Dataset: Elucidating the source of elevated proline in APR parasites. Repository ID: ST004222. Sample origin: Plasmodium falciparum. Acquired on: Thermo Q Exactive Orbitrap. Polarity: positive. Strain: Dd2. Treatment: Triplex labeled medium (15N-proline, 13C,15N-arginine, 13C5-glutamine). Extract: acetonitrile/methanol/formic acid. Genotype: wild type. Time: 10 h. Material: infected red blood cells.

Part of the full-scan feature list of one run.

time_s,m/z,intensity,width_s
113,438.379,1.2e6,3
113,345.145,1.1e6,3
113,419.353,8.5e5,3
113,453.370,8.4e5,3
113,373.285,7.9e5,3
113,178.087,7.1e5,3
113,319.300,7.0e5,3
113,298.275,6.9e5,3
113,494.193,6.4e5,3
113,313.119,6.3e5,3
113,280.264,6.2e5,4
113,540.448,5.4e5,2
113,297.134,5.3e5,5
113,152.071,5.3e5,8
113,444.333,4.4e5,2
113,283.108,4.4e5,3
113,283.145,4.2e5,2
113,286.275,4.1e5,3
113,272.222,4.0e5,4
113,221.190,3.9e5,3
113,558.246,3.7e5,3
113,519.407,3.7e5,3
113,468.391,3.7e5,3
113,578.436,3.6e5,2
113,482.230,3.5e5,2
113,526.220,3.2e5,3
113,570.459,3.2e5,3
113,425.411,3.2e5,3
113,540.236,3.1e5,2
113,694.520,2.8e5,2
113,636.479,2.8e5,2
113,554.516,2.8e5,2
113,322.275,2.7e5,3
113,299.259,2.6e5,5
113,159.117,2.5e5,4
113,113.096,2.3e5,5
113,225.149,2.2e5,5
113,287.201,2.1e5,4
113,532.386,2.1e5,4
113,155.047,1.9e5,2
113,207.138,1.9e5,8
114,224.092,1.4e6,6
114,437.375,1.3e6,2
114,324.290,1.3e6,3
114,350.306,1.3e6,3
114,502.375,1.1e6,2
114,333.145,8.9e5,5
114,482.406,8.4e5,2
114,155.107,7.6e5,5
114,319.227,7.3e5,3
114,377.172,7.2e5,3
114,673.285,6.9e5,3
114,496.422,6.6e5,3
114,210.186,6.5e5,4
114,315.196,6.3e5,3
114,577.449,6.3e5,3
114,372.348,6.0e5,2
114,149.133,5.8e5,3
114,613.267,5.6e5,3
114,111.081,5.1e5,4
114,180.175,5.0e5,3
114,590.428,4.9e5,3
114,151.112,4.8e5,5
114,272.259,4.3e5,3
114,453.442,4.3e5,3
114,183.079,4.2e5,2
114,356.353,4.2e5,3
114,342.337,4.1e5,3
114,431.208,3.9e5,3
114,180.102,3.8e5,3
114,83.085,3.8e5,5
114,373.140,3.7e5,2
114,97.065,3.6e5,5
114,423.359,3.4e5,2
114,335.222,3.4e5,3
114,125.096,3.4e5,7
114,607.457,3.3e5,2
114,596.202,3.3e5,3
114,279.094,3.2e5,3
114,384.335,3.1e5,4
114,552.500,3.1e5,2
114,584.474,2.9e5,3
114,488.359,2.8e5,3
114,142.123,2.7e5,6
114,384.312,2.7e5,3
114,331.191,2.6e5,5
114,512.417,2.6e5,3
114,200.201,2.5e5,4
114,407.182,2.5e5,3
114,491.375,2.3e5,3
114,361.176,2.3e5,2
114,121.065,2.3e5,5
114,98.060,2.2e5,2
114,335.259,2.2e5,4
114,143.107,2.2e5,4
114,344.316,2.1e5,2
114,181.123,2.1e5,7
114,257.191,2.0e5,2
114,184.170,2.0e5,5
114,212.165,1.3e6,3
114,229.180,1.2e6,4
114,161.133,1.2e6,4
114,254.212,1.1e6,3
114,546.401,8.8e5,3
114,133.101,8.4e5,4
114,374.306,8.3e5,3
114,163.133,7.4e5,14
114,151.148,7.4e5,4
114,655.317,7.4e5,3
114,329.150,7.3e5,3
114,123.081,6.4e5,5
114,313.322,6.0e5,3
114,296.259,5.9e5,3
114,526.433,5.7e5,2
114,137.096,5.4e5,4
114,424.364,5.3e5,3
114,200.165,4.8e5,5
114,172.134,4.7e5,8
114,239.201,4.4e5,3
114,240.196,4.2e5,3
114,317.212,4.2e5,3
114,198.149,4.1e5,4
114,165.164,4.0e5,3
114,111.117,3.4e5,4
114,417.337,3.4e5,3
114,333.207,3.3e5,4
114,367.189,3.1e5,2
114,340.322,3.0e5,4
114,139.112,2.8e5,4
114,549.415,2.8e5,4
114,317.114,2.7e5,4
114,291.196,2.6e5,2
114,244.227,2.5e5,3
114,372.290,2.4e5,3
114,183.138,2.3e5,5
114,294.243,2.2e5,2
114,179.107,2.2e5,9
114,377.135,2.2e5,4
114,381.314,2.2e5,3
114,209.118,2.1e5,8
114,338.334,1.9e5,1
114,367.337,1.6e6,4
114,135.117,5.8e5,4
114,121.101,5.7e5,4
114,308.295,4.2e5,4
114,154.087,4.1e5,8
114,268.228,3.6e5,3
114,334.311,3.3e5,3
114,439.382,3.0e5,2
114,177.055,2.9e5,5
114,107.070,2.8e5,8
114,386.327,2.7e5,3
114,127.112,2.5e5,5
114,285.243,2.3e5,3
114,95.086,1.2e6,4
114,361.140,8.4e5,6
114,227.212,5.6e5,3
114,147.117,5.3e5,5
114,123.117,5.3e5,4
114,129.091,4.5e5,4
114,728.171,4.4e5,4
114,399.327,4.3e5,3
114,297.186,3.2e5,3
114,169.123,2.9e5,4
114,203.180,2.6e5,4
114,163.112,2.4e5,3
114,299.201,2.3e5,6
114,183.175,2.2e5,2
114,213.113,2.1e5,4
115,83.060,9.8e5,7
115,597.489,7.7e5,4
115,651.536,7.3e5,3
115,159.031,7.3e5,7
115,215.165,6.8e5,4
115,341.306,6.4e5,4
115,81.070,5.9e5,4
115,207.066,5.4e5,3
115,160.023,5.3e5,6
115,99.081,4.5e5,6
115,97.101,4.3e5,4
115,258.207,3.8e5,3
115,153.091,3.1e5,8
115,180.147,3.1e5,3
115,240.087,2.7e5,5
115,346.275,2.6e5,3
115,137.060,2.5e5,4
115,139.076,2.5e5,8
115,230.175,2.5e5,3
115,89.060,2.3e5,15
115,270.243,2.3e5,3
115,93.070,2.1e5,5
115,198.077,1.5e6,6
115,212.092,9.3e5,8
115,623.505,6.9e5,4
115,337.274,6.7e5,5
115,239.149,6.1e5,10
115,391.151,5.5e5,5
115,258.098,4.6e5,6
115,181.026,4.3e5,7
115,245.139,3.8e5,4
